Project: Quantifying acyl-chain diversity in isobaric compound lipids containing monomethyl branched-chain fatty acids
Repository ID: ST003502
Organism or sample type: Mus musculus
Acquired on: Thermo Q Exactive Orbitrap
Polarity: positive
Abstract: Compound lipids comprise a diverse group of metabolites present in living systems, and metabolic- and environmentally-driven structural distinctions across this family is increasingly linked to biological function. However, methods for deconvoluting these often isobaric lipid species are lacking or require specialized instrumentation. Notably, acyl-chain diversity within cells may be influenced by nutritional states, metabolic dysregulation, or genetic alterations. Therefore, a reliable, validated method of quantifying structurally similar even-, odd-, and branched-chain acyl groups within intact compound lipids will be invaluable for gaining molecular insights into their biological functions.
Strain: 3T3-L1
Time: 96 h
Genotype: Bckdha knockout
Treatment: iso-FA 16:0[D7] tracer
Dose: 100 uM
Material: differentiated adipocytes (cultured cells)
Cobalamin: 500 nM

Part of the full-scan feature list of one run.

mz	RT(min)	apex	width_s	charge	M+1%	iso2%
822.754	29.69	2.1e6	3	1	52	-
820.739	29.69	1.6e6	3	1	56	-
818.723	29.69	5.6e5	3	1	60	-
794.723	29.69	5.2e5	3	1	52	-
831.811	29.69	4.7e5	3	1	47	-
874.785	29.69	4.4e5	3	1	63	-
878.815	29.69	3.8e5	4	1	54	-
848.770	29.70	1.5e6	3	1	64	-
850.785	29.70	1.3e6	3	1	61	28
824.768	29.70	1.0e6	3	1	54	18
829.798	29.70	8.5e5	3	1	63	-
846.754	29.70	6.4e5	3	1	69	-
857.829	29.70	6.3e5	3	1	65	24
876.801	29.70	5.7e5	3	1	58	-
827.782	29.70	4.9e5	3	1	53	-
855.814	29.70	4.9e5	3	1	69	-
792.707	29.70	3.7e5	3	-	-	-
391.311	29.71	3.5e5	30	-	-	-
936.895	29.73	9.9e5	7	1	64	24
823.758	29.77	5.6e5	2	-	-	-
851.789	29.77	4.2e5	2	-	-	-
825.773	29.77	3.3e5	2	-	-	-
857.830	29.77	3.2e5	2	1	57	-
851.789	29.87	4.4e5	2	-	-	-
821.742	29.87	4.2e5	2	-	-	-
876.801	29.87	4.2e5	2	-	-	-
829.798	29.87	3.9e5	2	1	63	-
862.858	29.88	2.4e6	8	1	61	20
822.754	29.98	1.8e6	2	1	53	-
820.738	29.98	1.5e6	2	1	55	-
848.770	29.98	1.5e6	2	1	55	-
850.785	29.98	1.3e6	2	1	50	24
824.769	29.98	9.7e5	2	1	54	17
829.797	29.98	8.0e5	2	1	63	-
876.800	29.98	6.9e5	2	1	54	-
846.754	29.98	6.4e5	2	1	62	-
857.830	29.98	6.3e5	2	1	53	18
818.723	29.98	5.3e5	2	1	63	-
794.722	29.98	5.1e5	2	1	54	-
827.782	29.98	4.8e5	2	1	58	-
874.785	29.98	4.0e5	2	1	75	-
822.754	30.18	9.9e5	2	1	54	-
850.785	30.18	9.7e5	2	1	57	29
848.770	30.18	7.9e5	2	1	54	-
820.739	30.18	7.8e5	2	1	53	-
824.769	30.18	7.7e5	2	1	49	16
876.801	30.18	4.8e5	2	1	53	-
829.798	30.18	4.6e5	2	1	52	-
857.830	30.18	4.5e5	1	1	49	29
878.815	30.18	3.3e5	1	1	52	-
831.812	30.18	3.2e5	1	1	55	-
822.754	30.36	1.6e6	2	1	56	-
820.739	30.36	1.3e6	2	1	59	-
848.770	30.36	1.3e6	2	1	57	-
850.785	30.36	1.1e6	2	1	51	23
824.768	30.36	8.5e5	2	1	49	18
829.798	30.36	7.3e5	2	1	62	-
876.801	30.36	6.3e5	2	1	53	-
857.829	30.36	5.6e5	2	1	58	25
846.754	30.36	5.5e5	2	1	63	-
818.723	30.36	4.6e5	2	1	67	-
794.722	30.36	4.4e5	2	1	52	-
855.814	30.36	4.2e5	2	1	55	-
827.782	30.36	4.1e5	2	1	61	-
831.812	30.36	3.8e5	2	1	50	-
792.707	30.36	3.3e5	2	1	54	-
874.786	30.36	3.2e5	3	1	66	-
848.769	30.47	3.3e6	2	1	58	-
824.769	30.47	3.0e6	2	1	54	17
820.739	30.47	3.0e6	2	1	58	-
829.798	30.47	1.9e6	2	1	57	-
876.801	30.47	1.7e6	2	1	64	-
857.829	30.47	1.6e6	2	1	54	-
831.813	30.47	1.3e6	2	1	49	-
846.754	30.47	1.1e6	2	1	68	-
855.813	30.47	1.1e6	2	1	56	-
827.782	30.47	1.1e6	2	1	50	-
818.723	30.47	9.9e5	2	1	62	-
878.815	30.47	9.7e5	2	1	57	-
794.723	30.47	9.6e5	2	1	52	-
874.785	30.47	7.5e5	2	1	66	-
792.707	30.47	7.2e5	2	1	50	-
796.738	30.47	6.0e5	2	1	53	-
904.832	30.47	5.2e5	2	1	58	-
883.845	30.47	5.2e5	2	1	53	-
836.841	30.47	5.2e5	2	1	50	-
838.857	30.47	5.1e5	3	1	56	-
836.770	30.47	4.9e5	2	1	49	-
801.767	30.47	4.3e5	3	1	47	-
862.785	30.47	4.0e5	2	1	61	-
834.754	30.47	3.9e5	2	1	52	-
885.859	30.47	3.9e5	3	1	64	-
902.816	30.47	3.7e5	2	1	67	-
391.311	30.47	3.6e5	53	1	28	-
827.710	30.47	3.6e5	2	1	49	-
906.847	30.47	3.6e5	2	1	55	-
864.800	30.47	3.4e5	2	1	63	-
864.872	30.47	3.3e5	2	1	64	-
855.741	30.47	3.3e5	2	1	60	-
823.757	30.59	5.8e5	1	-	-	-
822.754	30.63	3.0e6	1	1	54	-
820.738	30.63	2.5e6	1	1	57	-
848.769	30.63	2.3e6	1	1	57	-
850.785	30.63	2.0e6	1	1	52	24
824.768	30.63	1.5e6	1	1	50	18
829.797	30.63	1.2e6	1	1	49	-
846.754	30.63	1.1e6	1	1	59	-
876.801	30.63	9.8e5	1	1	53	-
818.723	30.63	9.4e5	1	1	54	-
857.828	30.63	8.0e5	1	1	49	-
794.722	30.63	7.8e5	1	1	54	-
827.782	30.63	7.4e5	1	1	55	-
831.813	30.63	6.1e5	1	1	49	13
792.707	30.63	5.9e5	1	1	52	-
874.785	30.63	5.7e5	1	1	70	-
855.813	30.63	5.7e5	1	1	59	-
796.737	30.63	4.7e5	1	1	57	-
834.754	30.63	3.5e5	1	-	-	-
836.769	30.63	3.4e5	1	1	66	-
822.754	30.74	1.0e6	2	1	51	-
848.770	30.74	8.5e5	2	1	53	-
850.785	30.74	8.2e5	2	1	55	-
820.738	30.74	8.2e5	2	1	55	-
824.769	30.74	5.9e5	2	-	-	-
829.798	30.74	4.7e5	2	1	52	-
876.801	30.74	4.4e5	2	-	-	-
857.828	30.74	3.8e5	2	1	56	24
846.754	30.74	3.1e5	2	1	65	-
391.311	30.76	3.6e5	35	1	26	-
822.754	30.83	8.3e5	2	-	-	-
850.785	30.83	7.0e5	3	1	51	-
820.738	30.83	6.2e5	2	-	-	-
848.770	30.83	5.9e5	3	1	68	-
829.798	30.83	3.5e5	2	1	50	-
876.801	30.83	3.4e5	3	-	-	-
890.889	30.90	6.1e5	9	1	62	-
822.754	31.04	1.1e6	1	1	57	-
820.739	31.04	1.0e6	1	1	48	-
848.770	31.04	9.1e5	1	1	63	-
850.785	31.04	8.6e5	1	1	53	23
824.769	31.04	6.2e5	1	1	51	19
829.798	31.04	4.6e5	1	1	56	-
846.754	31.04	4.2e5	1	1	59	-
818.723	31.04	3.8e5	1	1	50	-
857.829	31.04	3.7e5	1	1	50	-
876.801	31.04	3.6e5	1	1	70	-
794.723	31.04	3.3e5	1	1	49	-
822.753	31.14	1.9e6	1	1	52	-
850.785	31.14	1.5e6	1	1	54	24
848.769	31.14	1.4e6	1	1	58	-
820.738	31.14	1.3e6	1	1	57	-
824.768	31.14	1.1e6	1	1	54	18
829.797	31.14	8.2e5	1	1	57	-
876.800	31.14	6.9e5	1	1	64	-
857.829	31.14	6.0e5	2	1	66	-
846.754	31.14	5.8e5	1	1	64	-
831.812	31.14	5.2e5	2	1	48	-
818.723	31.14	5.0e5	1	1	61	-
874.786	31.14	4.5e5	1	1	47	-
827.782	31.14	4.3e5	1	1	59	-
855.813	31.14	4.2e5	1	1	60	-
794.721	31.14	4.1e5	1	1	61	-
391.263	31.14	3.3e5	18	1	29	-
848.769	31.33	5.5e5	2	-	-	-
820.738	31.33	4.9e5	2	1	62	-
829.798	31.33	3.1e5	2	-	-	-
822.754	31.40	1.7e6	2	1	62	-
820.738	31.40	1.5e6	2	1	58	-
848.769	31.40	1.5e6	2	1	57	-
850.785	31.40	1.4e6	2	1	57	22
824.769	31.40	1.1e6	2	1	52	16
829.798	31.40	8.6e5	2	1	49	-
857.829	31.40	6.4e5	2	1	64	22
876.801	31.40	6.3e5	2	1	68	-
846.754	31.40	6.0e5	2	1	58	-
818.723	31.40	4.9e5	2	1	55	-
827.782	31.40	4.8e5	2	1	54	-
831.812	31.40	4.6e5	2	1	43	-
855.814	31.40	4.3e5	2	1	57	-
794.722	31.40	4.0e5	2	1	62	-
874.786	31.40	3.7e5	2	1	72	-
820.739	31.50	8.9e5	3	-	-	-
823.758	31.50	5.7e5	3	-	-	-
849.773	31.50	5.0e5	3	-	-	-
829.798	31.50	4.9e5	3	-	-	-
851.789	31.50	4.3e5	3	1	42	-
857.829	31.50	3.7e5	3	1	49	-
876.801	31.50	3.7e5	3	-	-	-
846.754	31.50	3.4e5	3	1	71	-
822.753	31.69	8.7e5	2	1	55	-
848.769	31.69	6.9e5	3	1	61	-
820.738	31.69	6.8e5	2	1	50	-
850.785	31.69	6.8e5	3	1	50	24
824.768	31.69	4.1e5	3	1	60	20
829.797	31.69	4.0e5	2	1	52	-
846.754	31.69	3.2e5	2	1	48	-
822.754	31.85	6.6e5	1	-	-	-
848.769	31.85	5.6e5	1	-	-	-
822.754	31.88	1.7e6	1	1	51	-
820.738	31.88	1.3e6	1	1	57	-
